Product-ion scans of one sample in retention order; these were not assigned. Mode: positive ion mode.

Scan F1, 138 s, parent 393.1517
393.156[963]
377.167[149]
375.154[185]
361.116[97]
358.009[80]
328.139[97]
313.945[100]
303.188[138]
300.108[883]
299.982[80]
280.109[97]
279.072[83]
268.082[127]
246.090[86]
244.118[83]
241.091[307]
240.090[465]
234.115[91]
230.103[127]
229.094[77]
226.076[80]
225.067[97]
219.769[89]
217.091[94]
217.034[86]
216.087[999]
202.065[119]
189.063[80]
187.096[119]
182.885[86]
166.072[86]
144.086[89]
120.050[91]
113.135[91]
105.072[91]
91.886[77]

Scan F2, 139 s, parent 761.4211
761.423[999]
758.396[114]
743.046[99]
735.509[96]
705.987[102]
689.198[87]
635.108[84]
566.690[127]
555.314[102]
448.255[263]
437.106[84]
420.245[80]
407.089[80]
389.092[80]
384.126[142]
373.943[111]
359.115[114]
341.226[130]
322.136[87]
315.172[121]
314.174[260]
268.148[87]
266.193[121]
260.263[105]
254.098[114]
252.134[250]
249.891[84]
236.213[105]
217.119[439]
198.134[96]
177.093[87]
156.087[80]
155.082[328]
140.064[229]
127.086[133]
118.922[102]

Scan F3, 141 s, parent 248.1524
248.153[680]
239.131[47]
239.041[47]
230.204[61]
229.207[283]
226.094[100]
225.090[999]
218.135[57]
215.977[47]
213.181[49]
204.102[86]
203.226[62]
203.091[52]
197.061[52]
196.120[46]
187.009[47]
182.072[56]
181.066[115]
173.029[46]
172.159[57]
171.152[74]
158.114[81]
155.116[277]
148.046[96]
147.045[354]
146.038[51]
145.019[47]
143.109[47]
129.137[133]
120.057[105]
119.050[165]
112.111[169]
100.075[91]
98.085[46]
84.082[51]
76.000[51]

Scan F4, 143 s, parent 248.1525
248.154[999]
240.141[30]
239.777[24]
230.210[90]
230.145[25]
229.201[395]
227.146[80]
226.093[174]
225.090[683]
225.022[27]
218.134[58]
212.176[67]
210.100[35]
207.078[33]
205.008[54]
203.226[59]
197.092[26]
165.076[24]
156.120[47]
155.119[349]
155.081[26]
147.046[181]
144.075[24]
131.049[60]
129.137[72]
120.057[83]
119.048[210]
118.089[85]
113.075[39]
113.057[32]
112.114[67]
91.060[27]
84.079[51]

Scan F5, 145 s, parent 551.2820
551.286[999]
548.148[30]
547.966[29]
544.300[25]
523.820[27]
513.177[27]
512.600[29]
509.202[27]
479.762[27]
435.188[48]
434.106[29]
401.367[27]
391.121[26]
370.187[27]
365.126[29]
296.014[26]
295.125[26]
283.062[30]
271.101[26]
267.067[59]
265.047[49]
251.183[23]
232.066[25]
213.151[28]
207.065[25]
205.899[23]
197.016[26]
188.183[25]
186.073[31]
171.149[45]
156.071[27]
155.122[25]
129.137[44]
112.112[27]
99.089[27]
89.029[24]

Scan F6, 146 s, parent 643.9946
641.984[250]
641.518[818]
641.004[988]
640.844[295]
636.330[295]
602.024[999]
582.014[443]
572.304[307]
556.169[250]
550.284[261]
525.107[329]
514.174[250]
487.087[261]
466.275[284]
464.910[261]
459.231[272]
451.109[386]
416.119[272]
414.179[307]
386.115[250]
378.032[375]
376.969[352]
371.931[261]
369.144[432]
351.677[545]
328.976[329]
314.163[261]
289.181[318]
283.103[329]
274.935[363]
273.073[261]
271.050[500]
238.969[284]
229.149[272]
126.058[420]
124.987[318]

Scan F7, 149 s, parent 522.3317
522.326[999]
519.195[37]
490.125[49]
440.159[41]
421.131[46]
419.009[39]
410.247[104]
409.245[152]
397.037[37]
376.146[35]
368.025[37]
349.656[42]
334.042[43]
323.682[35]
313.199[93]
312.195[402]
312.148[41]
312.082[38]
279.127[68]
250.024[35]
238.897[34]
226.119[43]
216.145[37]
216.055[39]
215.138[298]
213.125[76]
211.144[115]
209.102[43]
208.056[34]
195.115[119]
191.019[38]
183.154[74]
177.059[37]
167.146[35]
162.053[37]
126.054[77]

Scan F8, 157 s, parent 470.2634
470.262[999]
468.760[41]
468.194[42]
468.133[42]
453.233[60]
436.913[44]
433.214[50]
431.249[50]
404.113[49]
400.226[52]
394.951[75]
327.301[46]
324.230[98]
322.683[42]
318.005[41]
307.200[142]
294.217[485]
262.136[44]
237.138[63]
236.127[261]
232.065[42]
229.155[41]
206.117[277]
195.101[46]
186.069[44]
177.054[631]
176.111[52]
168.138[49]
149.056[61]
147.047[153]
146.032[46]
145.030[77]
137.059[107]
119.050[105]
108.043[42]
77.058[47]

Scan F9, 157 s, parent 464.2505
464.247[999]
462.229[102]
461.220[150]
457.068[32]
446.137[29]
444.469[46]
444.190[32]
439.077[32]
392.032[32]
356.139[34]
345.162[34]
322.149[29]
310.132[29]
300.114[33]
282.968[29]
282.124[36]
261.128[29]
249.001[57]
248.146[33]
248.037[66]
239.106[32]
231.937[41]
220.023[33]
205.085[30]
191.233[30]
190.931[41]
176.981[37]
176.916[36]
176.109[34]
146.069[49]
143.111[36]
137.094[36]
127.042[33]
116.069[33]
99.981[34]
81.035[40]

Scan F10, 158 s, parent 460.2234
460.220[999]
458.707[66]
458.291[50]
457.265[71]
457.231[48]
445.224[53]
442.236[55]
440.273[75]
410.054[48]
372.190[50]
372.017[66]
367.848[94]
329.184[71]
321.068[73]
314.187[55]
310.176[57]
289.953[53]
282.939[46]
266.155[46]
263.143[53]
261.111[57]
257.103[46]
246.058[59]
241.090[73]
228.144[48]
221.088[80]
220.113[48]
192.153[62]
189.125[50]
186.923[55]
179.091[53]
169.143[85]
138.055[73]
138.013[66]
126.055[53]
118.920[55]

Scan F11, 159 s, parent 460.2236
460.222[999]
458.254[103]
440.229[84]
416.205[74]
413.838[74]
406.135[80]
382.001[87]
358.246[96]
353.085[67]
349.008[74]
338.218[71]
338.109[109]
331.966[119]
327.666[71]
315.100[90]
314.187[154]
311.161[71]
299.905[74]
299.192[109]
291.057[109]
287.122[80]
270.081[93]
267.782[100]
242.146[64]
241.141[112]
235.131[64]
230.074[87]
215.036[80]
207.023[64]
193.074[71]
179.036[96]
174.980[71]
170.983[74]
169.026[93]
139.072[71]
86.097[84]

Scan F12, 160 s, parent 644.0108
644.008[999]
642.011[51]
641.857[89]
641.496[64]
641.403[53]
640.997[225]
623.019[81]
622.035[87]
605.548[60]
602.027[138]
577.030[60]
544.530[57]
533.192[77]
510.260[53]
392.101[62]
386.962[53]
364.143[57]
338.076[60]
336.100[57]
328.995[62]
324.968[55]
316.185[81]
293.994[70]
286.710[62]
277.101[51]
247.112[51]
213.121[64]
211.149[79]
211.111[70]
211.061[51]
147.044[64]
136.079[49]
126.052[53]
123.078[55]
122.057[57]
103.073[68]

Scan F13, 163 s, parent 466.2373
464.253[234]
463.238[241]
460.899[90]
458.752[78]
449.746[80]
435.217[97]
418.669[87]
382.192[151]
381.690[227]
381.192[480]
376.131[83]
359.101[83]
334.181[92]
324.231[274]
322.213[161]
307.198[123]
306.209[109]
305.192[92]
275.949[92]
256.993[85]
247.930[80]
238.014[92]
237.128[161]
236.130[350]
234.114[92]
195.120[76]
177.056[213]
172.120[76]
171.114[312]
163.043[76]
147.044[572]
145.029[125]
143.119[999]
136.074[647]
119.047[118]
86.097[187]

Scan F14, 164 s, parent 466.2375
461.688[102]
432.216[72]
381.683[165]
381.184[357]
370.181[110]
353.062[70]
324.229[400]
322.211[100]
318.155[92]
307.200[125]
294.211[147]
277.192[185]
253.152[107]
239.083[87]
237.130[107]
236.129[772]
233.157[70]
206.116[190]
195.029[72]
185.101[87]
177.054[330]
175.960[90]
171.109[147]
149.061[90]
147.044[921]
145.028[107]
145.005[92]
144.123[85]
143.117[779]
137.058[225]
136.074[999]
129.112[70]
124.059[82]
119.050[172]
113.073[147]
86.071[85]

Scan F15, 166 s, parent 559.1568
559.149[237]
557.647[111]
543.304[71]
538.993[71]
537.275[88]
530.228[77]
499.172[83]
493.170[117]
492.065[77]
491.593[74]
486.489[88]
484.162[117]
403.651[83]
398.925[80]
383.035[83]
381.155[71]
380.253[71]
372.200[86]
358.197[88]
352.104[120]
331.046[100]
298.052[77]
297.062[111]
277.196[80]
232.049[91]
209.050[71]
208.063[234]
207.925[94]
207.115[74]
190.051[183]
163.060[106]
162.052[999]
152.108[100]
145.062[80]
128.044[106]
118.087[74]

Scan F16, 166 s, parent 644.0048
644.012[999]
642.254[69]
636.277[72]
633.542[95]
616.538[106]
609.765[77]
602.015[140]
585.166[109]
573.133[82]
562.240[72]
529.599[69]
489.109[64]
451.745[93]
439.089[58]
437.663[69]
436.237[77]
389.729[72]
381.196[66]
376.036[61]
366.145[80]
325.115[58]
321.070[58]
320.156[61]
317.938[61]
311.944[61]
288.152[82]
276.909[72]
273.033[58]
236.032[61]
224.018[82]
217.137[90]
210.910[58]
190.974[61]
153.101[66]
145.047[58]
126.053[109]

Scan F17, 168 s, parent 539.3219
539.324[999]
537.281[45]
537.236[40]
536.216[33]
535.521[37]
527.029[40]
497.209[45]
492.189[39]
452.194[32]
450.728[33]
448.066[36]
446.082[42]
421.472[32]
419.225[32]
393.290[52]
375.278[33]
278.191[55]
277.191[249]
247.129[42]
245.074[42]
237.990[42]
236.125[33]
207.124[65]
207.098[44]
206.116[78]
205.134[45]
188.070[33]
184.138[32]
182.078[34]
171.149[95]
162.053[42]
148.049[32]
147.044[192]
136.075[53]
100.076[95]
82.872[37]

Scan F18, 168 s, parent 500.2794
500.279[766]
498.279[90]
498.213[75]
497.289[185]
484.234[85]
483.250[95]
483.040[85]
451.282[85]
423.513[85]
416.112[83]
413.475[85]
405.150[78]
379.155[85]
352.108[73]
350.249[78]
324.232[484]
324.191[80]
323.082[80]
322.206[75]
307.198[136]
301.142[83]
294.187[151]
286.102[87]
260.155[85]
237.134[75]
236.129[610]
226.124[75]
214.112[75]
178.062[105]
177.054[999]
149.059[102]
145.029[229]
118.088[73]
116.131[73]
113.062[78]
86.093[114]

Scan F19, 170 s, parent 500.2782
500.276[999]
498.258[108]
494.241[27]
489.247[24]
483.248[42]
483.212[28]
481.456[20]
474.735[25]
423.670[20]
405.049[20]
402.168[26]
325.229[74]
324.229[299]
323.208[21]
322.205[40]
311.182[21]
307.199[58]
307.165[27]
306.306[21]
247.733[27]
236.130[272]
213.125[57]
198.122[21]
188.988[31]
185.126[24]
177.090[34]
177.055[289]
174.065[29]
149.055[21]
145.027[115]
138.115[24]
138.063[29]
137.058[89]
116.071[24]
99.992[24]
86.095[36]

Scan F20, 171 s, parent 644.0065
644.015[999]
641.505[107]
640.991[122]
640.860[27]
640.741[24]
637.958[34]
625.597[23]
602.028[70]
584.004[25]
583.179[26]
578.127[23]
571.387[25]
565.237[29]
555.285[25]
536.878[30]
530.259[24]
527.578[30]
524.301[30]
484.061[28]
464.517[27]
457.129[38]
451.107[23]
437.980[30]
419.104[37]
329.056[24]
296.156[24]
218.016[28]
215.136[24]
214.124[30]
178.064[31]
164.040[24]
126.029[28]

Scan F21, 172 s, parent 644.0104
644.011[999]
641.016[80]
640.956[38]
636.000[51]
630.279[41]
625.260[48]
620.984[33]
602.018[205]
601.053[35]
592.312[44]
582.050[36]
562.751[36]
562.018[52]
551.784[54]
501.186[48]
489.157[36]
477.105[41]
467.231[35]
459.911[36]
455.995[58]
437.122[39]
399.073[41]
365.112[33]
358.125[42]
346.159[33]
310.013[33]
309.288[39]
307.128[92]
284.196[51]
247.932[36]
207.946[33]
205.063[32]
195.104[35]
186.964[36]
147.115[33]
133.104[32]

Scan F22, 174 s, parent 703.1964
703.195[868]
700.386[111]
667.183[118]
655.042[93]
645.012[176]
644.012[982]
631.721[100]
630.661[97]
622.015[104]
603.233[111]
545.815[93]
537.247[83]
501.695[104]
481.154[83]
449.249[97]
414.905[90]
370.127[86]
334.090[207]
317.085[100]
316.082[173]
309.126[118]
304.089[93]
298.908[107]
293.146[104]
250.120[83]
215.138[104]
204.085[118]
190.051[425]
168.065[138]
163.057[142]
162.972[135]
162.055[999]
162.030[83]
144.045[80]
121.025[93]
109.028[90]

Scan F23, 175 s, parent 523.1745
523.173[516]
521.644[43]
503.933[42]
502.232[42]
485.264[43]
469.272[43]
451.995[47]
444.220[43]
443.214[115]
349.210[40]
346.110[46]
345.107[111]
327.037[40]
324.162[43]
320.991[42]
287.142[36]
271.130[36]
268.172[49]
267.169[437]
257.008[114]
250.140[189]
248.126[108]
229.088[37]
227.024[44]
226.155[40]
211.154[49]
195.120[36]
179.071[76]
178.057[62]
177.054[999]
163.048[47]
162.052[36]
147.043[80]
146.034[39]
145.027[216]
112.082[61]

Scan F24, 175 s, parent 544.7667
544.768[999]
543.137[70]
536.774[125]
536.601[47]
536.265[290]
536.220[46]
535.761[653]
502.846[49]
494.012[55]
486.984[60]
467.203[54]
466.199[71]
465.206[220]
458.211[51]
457.707[99]
457.207[114]
449.339[49]
448.353[68]
430.333[45]
389.462[51]
380.795[64]
325.111[105]
260.159[47]
255.218[163]
226.120[63]
223.078[45]
183.148[50]
163.060[88]
163.030[54]
161.131[53]
151.090[49]
145.048[46]
137.080[47]
133.051[54]
130.052[47]
85.027[70]

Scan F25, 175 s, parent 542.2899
539.644[98]
536.263[539]
535.765[999]
533.370[69]
508.408[69]
505.167[69]
503.284[105]
483.509[67]
479.149[93]
475.024[73]
465.200[383]
457.712[127]
457.210[345]
448.340[182]
381.078[69]
371.968[67]
368.836[67]
295.102[194]
291.059[65]
289.155[176]
280.139[82]
255.214[222]
223.046[87]
213.116[76]
211.153[76]
208.072[91]
199.038[100]
163.059[93]
145.054[111]
145.039[73]
133.047[73]
131.072[69]
127.037[142]
124.041[69]
115.040[120]
84.043[71]

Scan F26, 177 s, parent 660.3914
660.392[999]
658.376[53]
640.997[61]
602.022[40]
600.286[33]
594.127[33]
548.678[30]
533.684[38]
530.304[81]
529.297[130]
528.302[29]
511.286[33]
507.148[38]
501.300[38]
469.125[27]
469.054[29]
430.217[32]
412.220[89]
410.262[40]
409.260[41]
403.223[30]
348.709[33]
333.064[28]
315.129[28]
298.179[27]
288.060[27]
258.085[27]
230.994[36]
228.138[29]
214.121[28]
204.106[35]
203.102[69]
187.146[27]
185.090[86]
175.112[53]
129.101[42]

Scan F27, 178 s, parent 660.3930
660.392[999]
544.310[20]
529.299[116]
511.295[20]
503.319[25]
501.310[43]
493.272[37]
481.508[22]
458.292[31]
430.234[32]
416.210[25]
412.213[37]
394.207[20]
373.210[35]
370.228[20]
355.120[22]
353.178[23]
345.215[24]
327.208[22]
299.208[47]
299.135[46]
298.180[96]
296.194[21]
281.127[30]
279.136[20]
242.112[22]
231.168[33]
228.134[69]
214.118[39]
203.105[69]
187.144[56]
186.121[59]
185.092[80]
183.111[20]
175.104[23]
86.097[24]

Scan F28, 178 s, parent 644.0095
644.011[999]
641.205[78]
641.002[329]
633.820[78]
631.735[75]
622.022[85]
602.048[130]
601.988[115]
581.988[72]
578.310[78]
570.012[75]
564.458[81]
557.968[87]
537.213[94]
529.098[94]
523.070[75]
521.932[72]
512.238[85]
447.061[72]
437.516[87]
387.288[72]
381.081[85]
379.022[72]
367.256[103]
350.218[91]
330.184[72]
327.961[97]
312.203[136]
248.911[87]
230.901[72]
225.072[75]
223.152[106]
183.147[69]
138.056[97]
134.125[75]
120.086[81]

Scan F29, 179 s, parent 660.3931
660.393[999]
641.001[18]
622.034[20]
530.313[36]
529.296[156]
512.286[21]
511.286[51]
501.303[24]
458.306[26]
430.230[45]
412.220[31]
394.210[19]
373.188[19]
350.180[19]
345.214[31]
328.142[18]
327.205[41]
311.173[19]
300.212[21]
299.211[54]
298.175[85]
257.147[18]
254.147[21]
231.170[23]
229.140[27]
228.134[49]
215.142[20]
214.117[45]
203.104[89]
186.126[22]
185.092[60]
175.108[61]
171.114[18]
143.119[22]
130.084[35]
86.094[35]

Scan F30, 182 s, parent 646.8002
646.801[999]
644.992[153]
644.012[932]
637.714[76]
622.032[84]
617.291[274]
616.797[174]
593.411[131]
592.381[125]
586.027[78]
574.378[108]
566.782[78]
565.773[131]
557.271[92]
536.761[72]
536.266[292]
535.762[507]
527.759[110]
527.249[143]
526.757[221]
512.748[74]
512.240[94]
503.937[88]
481.192[74]
457.207[178]
362.846[88]
337.099[127]
325.110[82]
315.132[102]
289.899[82]
194.115[102]
163.065[161]
149.095[90]
146.053[88]
145.052[274]
85.028[123]

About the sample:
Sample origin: Homo sapiens
Mass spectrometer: impact
Study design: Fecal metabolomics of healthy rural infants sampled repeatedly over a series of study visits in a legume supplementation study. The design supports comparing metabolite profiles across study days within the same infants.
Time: day 0
Material: feces
Clinical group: healthy
Extract: ethanol-water (9:1)
Method: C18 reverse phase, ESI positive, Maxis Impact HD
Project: Malawi Legume Study
